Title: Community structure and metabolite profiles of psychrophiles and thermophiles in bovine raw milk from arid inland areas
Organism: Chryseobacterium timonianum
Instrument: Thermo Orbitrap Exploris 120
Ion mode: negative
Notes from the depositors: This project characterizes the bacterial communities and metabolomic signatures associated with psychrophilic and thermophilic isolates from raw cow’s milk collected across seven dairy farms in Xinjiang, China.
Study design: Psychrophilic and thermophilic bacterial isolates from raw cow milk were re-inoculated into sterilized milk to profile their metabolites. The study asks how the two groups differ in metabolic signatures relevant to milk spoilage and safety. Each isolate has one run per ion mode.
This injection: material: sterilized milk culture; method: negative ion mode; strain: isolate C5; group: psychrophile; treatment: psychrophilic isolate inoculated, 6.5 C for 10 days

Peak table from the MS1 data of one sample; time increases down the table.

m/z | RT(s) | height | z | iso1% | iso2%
856.6097 | 417 | 1.1e5 | - | - | -
580.8676 | 417 | 1.1e5 | - | - | -
745.5058 | 417 | 1.1e5 | - | - | -
134.8983 | 417 | 1.1e5 | - | - | -
632.1721 | 417 | 1.5e5 | - | - | -
405.0901 | 417 | 1.4e5 | - | - | -
684.6167 | 417 | 1.3e5 | - | - | -
462.0995 | 417 | 1.7e5 | - | - | -
874.6659 | 417 | 9.7e4 | - | - | -
710.4743 | 418 | 2.3e5 | - | - | -
587.1265 | 418 | 2.2e5 | - | - | -
724.9889 | 418 | 1.9e5 | - | - | -
800.5482 | 418 | 1.8e5 | - | - | -
764.3104 | 418 | 1.6e5 | - | - | -
593.8757 | 418 | 1.5e5 | - | - | -
736.5243 | 418 | 1.4e5 | - | - | -
563.3052 | 418 | 1.4e5 | - | - | -
745.6419 | 418 | 1.3e5 | - | - | -
621.2745 | 418 | 1.3e5 | - | - | -
863.5651 | 418 | 1.2e5 | - | - | -
469.1888 | 418 | 1.8e5 | - | - | -
712.4887 | 418 | 1.8e5 | - | - | -
662.2794 | 418 | 1.5e5 | - | - | -
587.2594 | 418 | 1.4e5 | - | - | -
663.3913 | 418 | 1.3e5 | - | - | -
955.1863 | 418 | 1.1e5 | - | - | -
891.6740 | 419 | 2.3e5 | - | - | -
975.7292 | 419 | 2.0e5 | - | - | -
701.6147 | 419 | 1.8e5 | - | - | -
728.6390 | 419 | 1.6e5 | - | - | -
453.2294 | 419 | 1.6e5 | - | - | -
576.4766 | 419 | 1.6e5 | - | - | -
446.2248 | 419 | 1.8e5 | - | - | -
595.3317 | 419 | 1.6e5 | - | - | -
294.1801 | 419 | 1.6e5 | - | - | -
795.5979 | 419 | 1.4e5 | - | - | -
788.5495 | 419 | 1.4e5 | - | - | -
477.2662 | 419 | 1.4e5 | - | - | -
629.5203 | 419 | 1.3e5 | - | - | -
646.1562 | 419 | 1.2e5 | - | - | -
